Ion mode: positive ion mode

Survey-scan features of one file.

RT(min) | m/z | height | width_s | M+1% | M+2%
15.04 | 765.436 | 2.6e1 | 6 | - | -
15.04 | 464.415 | 2.1e1 | 8 | - | -
15.05 | 522.489 | 6.4e1 | 20 | - | -
15.05 | 508.470 | 6.1e1 | 12 | - | -
15.05 | 534.489 | 6.0e1 | 11 | - | -
15.05 | 592.567 | 5.7e1 | 4 | - | -
15.05 | 496.472 | 5.4e1 | 6 | - | -
15.05 | 622.605 | 4.7e1 | 4 | - | -
15.05 | 636.627 | 3.7e1 | 6 | - | -
15.05 | 650.634 | 3.4e1 | 5 | - | -
15.05 | 284.905 | 2.8e1 | 6 | - | -
15.05 | 497.466 | 2.8e1 | 7 | - | -
15.05 | 466.430 | 2.7e1 | 14 | - | -
15.05 | 110.014 | 2.1e1 | 16 | - | -
15.05 | 486.482 | 1.9e1 | 7 | - | -
15.05 | 158.956 | 1.6e1 | 7 | - | -
15.05 | 659.590 | 1.4e1 | 6 | - | -
15.06 | 564.538 | 4.8e1 | 6 | - | -
15.06 | 574.520 | 4.8e1 | 6 | - | -
15.06 | 470.455 | 3.0e1 | 11 | - | -
15.06 | 716.668 | 2.0e1 | 4 | - | -
15.06 | 531.253 | 1.5e1 | 4 | - | -
15.07 | 566.548 | 5.6e1 | 4 | - | -
15.07 | 590.547 | 4.9e1 | 9 | - | -
15.07 | 494.462 | 4.9e1 | 21 | - | -
15.07 | 512.497 | 4.3e1 | 4 | - | -
15.07 | 660.615 | 3.5e1 | 3 | - | -
15.07 | 609.601 | 3.0e1 | 7 | - | -
15.07 | 511.485 | 2.7e1 | 3 | - | -
15.07 | 543.186 | 2.5e1 | 3 | - | -
15.07 | 579.560 | 2.5e1 | 6 | - | -
15.07 | 542.194 | 1.8e1 | 5 | - | -
15.07 | 569.562 | 1.8e1 | 4 | - | -
15.08 | 550.514 | 5.7e1 | 6 | - | -
15.08 | 457.333 | 2.3e1 | 4 | - | -
15.08 | 507.463 | 2.2e1 | 4 | - | -
15.08 | 571.460 | 2.1e1 | 5 | - | -
15.09 | 520.473 | 5.8e1 | 16 | - | -
15.09 | 562.513 | 5.8e1 | 12 | - | -
15.09 | 537.512 | 3.6e1 | 4 | - | -
15.09 | 616.573 | 3.5e1 | 8 | - | -
15.09 | 544.453 | 2.8e1 | 4 | - | -
15.09 | 243.878 | 5.6e1 | 18 | - | -
15.09 | 114.011 | 2.9e1 | 11 | - | -
15.09 | 659.619 | 2.5e1 | 4 | - | -
15.09 | 698.641 | 1.5e1 | 6 | - | -
15.10 | 650.645 | 3.4e1 | 6 | - | -
15.10 | 561.506 | 2.2e1 | 6 | - | -
15.10 | 597.600 | 1.8e1 | 7 | - | -
15.10 | 647.431 | 1.7e1 | 7 | - | -
15.10 | 167.982 | 1.4e1 | 4 | - | -
15.11 | 165.988 | 4.1e1 | 10 | - | -
15.11 | 468.438 | 3.7e1 | 3 | - | -
15.11 | 521.467 | 3.2e1 | 3 | - | -
15.11 | 553.545 | 3.0e1 | 3 | - | -
15.11 | 662.646 | 2.8e1 | 4 | - | -
15.11 | 495.454 | 2.5e1 | 6 | - | -
15.11 | 284.898 | 2.4e1 | 5 | - | -
15.11 | 688.635 | 2.1e1 | 6 | - | -
15.11 | 485.294 | 2.0e1 | 3 | - | -
15.12 | 536.508 | 7.8e1 | 4 | - | -
15.12 | 533.460 | 1.9e1 | 4 | - | -
15.12 | 117.962 | 1.8e1 | 7 | - | -
15.13 | 186.973 | 5.2e1 | 6 | - | -
15.13 | 540.530 | 4.4e1 | 8 | - | -
15.13 | 586.519 | 2.7e1 | 3 | - | -
15.13 | 535.496 | 2.5e1 | 4 | - | -
15.13 | 453.775 | 2.3e1 | 6 | - | -
15.13 | 651.638 | 2.3e1 | 4 | - | -
15.13 | 137.961 | 1.9e1 | 9 | - | -
15.14 | 552.540 | 6.9e1 | 5 | - | -
15.14 | 482.456 | 4.1e1 | 3 | - | -
15.14 | 523.491 | 3.8e1 | 16 | - | -
15.14 | 498.483 | 3.6e1 | 9 | - | -
15.14 | 605.571 | 3.0e1 | 9 | - | -
15.14 | 484.478 | 2.8e1 | 5 | - | -
15.14 | 113.962 | 2.1e1 | 16 | - | -
15.14 | 490.425 | 1.6e1 | 5 | - | -
15.15 | 115.962 | 5.1e1 | 35 | - | -
15.15 | 596.575 | 4.7e1 | 5 | - | -
15.15 | 223.984 | 4.3e1 | 18 | - | -
15.15 | 588.531 | 4.0e1 | 5 | - | -
15.15 | 624.617 | 3.4e1 | 3 | - | -
15.15 | 515.345 | 2.7e1 | 5 | - | -
15.15 | 453.768 | 2.5e1 | 9 | - | -
15.15 | 584.485 | 2.0e1 | 6 | - | -
15.15 | 629.578 | 1.5e1 | 5 | - | -
15.15 | 550.523 | 5.9e1 | 4 | - | -
15.15 | 186.977 | 5.4e1 | 8 | - | -
15.15 | 565.534 | 2.7e1 | 4 | - | -
15.15 | 668.625 | 1.4e1 | 6 | - | -
15.16 | 632.592 | 4.1e1 | 15 | - | -
15.16 | 165.985 | 3.8e1 | 25 | - | -
15.16 | 553.528 | 3.3e1 | 4 | - | -
15.16 | 581.560 | 2.8e1 | 6 | - | -
15.16 | 672.623 | 2.6e1 | 4 | - | -
15.16 | 495.462 | 2.2e1 | 3 | - | -
15.16 | 314.266 | 1.7e1 | 6 | - | -
15.17 | 112.513 | 8.2e1 | 45 | - | -
15.17 | 157.078 | 4.9e1 | 10 | - | -
15.17 | 630.581 | 4.1e1 | 11 | - | -
15.17 | 609.595 | 2.8e1 | 4 | - | -
15.17 | 573.500 | 2.1e1 | 6 | - | -
15.17 | 117.956 | 2.0e1 | 5 | - | -
15.17 | 183.960 | 1.6e1 | 13 | - | -
15.18 | 510.491 | 6.4e1 | 20 | - | -
15.18 | 494.452 | 5.4e1 | 3 | - | -
15.18 | 610.617 | 5.0e1 | 5 | - | -
15.18 | 574.524 | 4.5e1 | 6 | - | -
15.18 | 101.006 | 3.1e1 | 40 | - | -
15.18 | 485.478 | 1.6e1 | 4 | - | -
15.19 | 576.527 | 6.7e1 | 9 | - | -
15.19 | 634.611 | 4.8e1 | 21 | - | -
15.19 | 480.445 | 4.1e1 | 3 | - | -
15.19 | 504.440 | 2.8e1 | 3 | - | -
15.19 | 619.586 | 2.5e1 | 7 | - | -
15.20 | 566.545 | 5.8e1 | 4 | - | -
15.20 | 554.552 | 5.0e1 | 20 | - | -
15.20 | 532.467 | 4.3e1 | 14 | - | -
15.20 | 586.509 | 2.9e1 | 4 | - | -
15.20 | 644.600 | 2.9e1 | 7 | - | -
15.20 | 510.479 | 6.7e1 | 8 | - | -
15.20 | 145.953 | 5.9e1 | 20 | - | -
15.20 | 144.976 | 5.9e1 | 9 | - | -
15.20 | 186.974 | 5.8e1 | 11 | - | -
15.20 | 650.632 | 4.0e1 | 6 | - | -
15.20 | 646.611 | 3.9e1 | 5 | - | -
15.20 | 644.583 | 3.3e1 | 7 | - | -
15.20 | 614.540 | 3.3e1 | 8 | - | -
15.20 | 138.977 | 2.7e1 | 3 | - | -
15.20 | 743.467 | 1.5e1 | 8 | - | -
15.21 | 538.514 | 6.6e1 | 11 | - | -
15.21 | 594.585 | 6.4e1 | 7 | - | -
15.21 | 606.577 | 6.0e1 | 11 | - | -
15.21 | 369.290 | 5.3e1 | 5 | - | -
15.21 | 546.480 | 4.9e1 | 12 | - | -
15.21 | 610.609 | 4.4e1 | 4 | - | -
15.21 | 765.440 | 3.1e1 | 7 | - | -
15.21 | 110.015 | 2.1e1 | 8 | - | -
15.21 | 704.682 | 1.5e1 | 3 | - | -
15.22 | 650.643 | 4.4e1 | 4 | - | -
15.22 | 549.495 | 4.1e1 | 8 | - | -
15.22 | 591.547 | 3.1e1 | 11 | - | -
15.22 | 486.474 | 2.0e1 | 4 | - | -
15.22 | 679.693 | 1.8e1 | 5 | - | -
15.23 | 600.527 | 4.1e1 | 11 | - | -
15.23 | 492.439 | 4.1e1 | 12 | - | -
15.23 | 515.346 | 3.8e1 | 4 | - | -
15.23 | 598.474 | 3.7e1 | 4 | - | -
15.23 | 567.560 | 3.4e1 | 6 | - | -
15.23 | 561.506 | 3.3e1 | 9 | - | -
15.23 | 472.318 | 1.8e1 | 8 | - | -
15.23 | 706.669 | 1.7e1 | 4 | - | -
15.24 | 508.473 | 6.7e1 | 10 | 49 | -
15.24 | 604.563 | 5.9e1 | 26 | - | -
15.24 | 634.603 | 5.7e1 | 3 | - | -
15.24 | 568.559 | 5.3e1 | 5 | - | -
15.24 | 572.505 | 4.0e1 | 5 | - | -
15.24 | 535.486 | 3.1e1 | 22 | - | -
15.24 | 672.624 | 3.0e1 | 5 | - | -
15.24 | 690.662 | 2.8e1 | 4 | - | -
15.24 | 645.587 | 2.8e1 | 5 | - | -
15.24 | 677.703 | 1.8e1 | 4 | - | -
15.24 | 101.962 | 1.7e1 | 11 | - | -
15.25 | 520.474 | 6.4e1 | 14 | - | -
15.25 | 577.537 | 3.5e1 | 8 | - | -
15.25 | 484.477 | 3.5e1 | 4 | - | -
15.25 | 504.448 | 3.3e1 | 6 | 36 | -
15.25 | 676.652 | 3.0e1 | 4 | - | -
15.25 | 245.875 | 3.0e1 | 10 | - | -
15.25 | 100.956 | 2.5e1 | 15 | - | -
15.25 | 714.669 | 2.2e1 | 4 | - | -
15.25 | 667.666 | 1.9e1 | 7 | - | -
15.26 | 512.504 | 5.7e1 | 8 | - | -
15.26 | 620.593 | 5.5e1 | 6 | - | -
15.26 | 101.503 | 4.2e1 | 27 | - | -
15.26 | 563.522 | 3.7e1 | 15 | - | -
15.26 | 635.616 | 3.0e1 | 8 | - | -
15.26 | 521.471 | 2.7e1 | 7 | - | -
15.26 | 532.476 | 4.3e1 | 5 | - | -
15.26 | 605.563 | 3.8e1 | 4 | - | -
15.26 | 638.634 | 3.6e1 | 2 | - | -
15.26 | 547.492 | 2.8e1 | 7 | - | -
15.26 | 573.495 | 2.8e1 | 3 | - | -
15.26 | 507.455 | 2.0e1 | 5 | - | -
15.26 | 117.952 | 1.9e1 | 2 | - | -
15.27 | 182.959 | 7.6e1 | 22 | - | -
15.27 | 510.483 | 7.0e1 | 3 | - | -
15.27 | 618.580 | 6.8e1 | 17 | - | -
15.27 | 100.009 | 6.3e1 | 35 | - | -
15.27 | 602.545 | 4.9e1 | 13 | - | -
15.27 | 662.644 | 3.9e1 | 9 | - | -
15.27 | 146.979 | 3.3e1 | 10 | - | -
15.27 | 593.559 | 3.0e1 | 5 | - | -
15.27 | 628.578 | 2.9e1 | 7 | - | -
15.27 | 514.521 | 2.7e1 | 5 | - | -
15.27 | 101.958 | 2.0e1 | 3 | - | -
15.27 | 516.439 | 1.8e1 | 6 | - | -
15.28 | 574.516 | 6.0e1 | 7 | - | -
15.28 | 157.080 | 5.7e1 | 10 | - | -
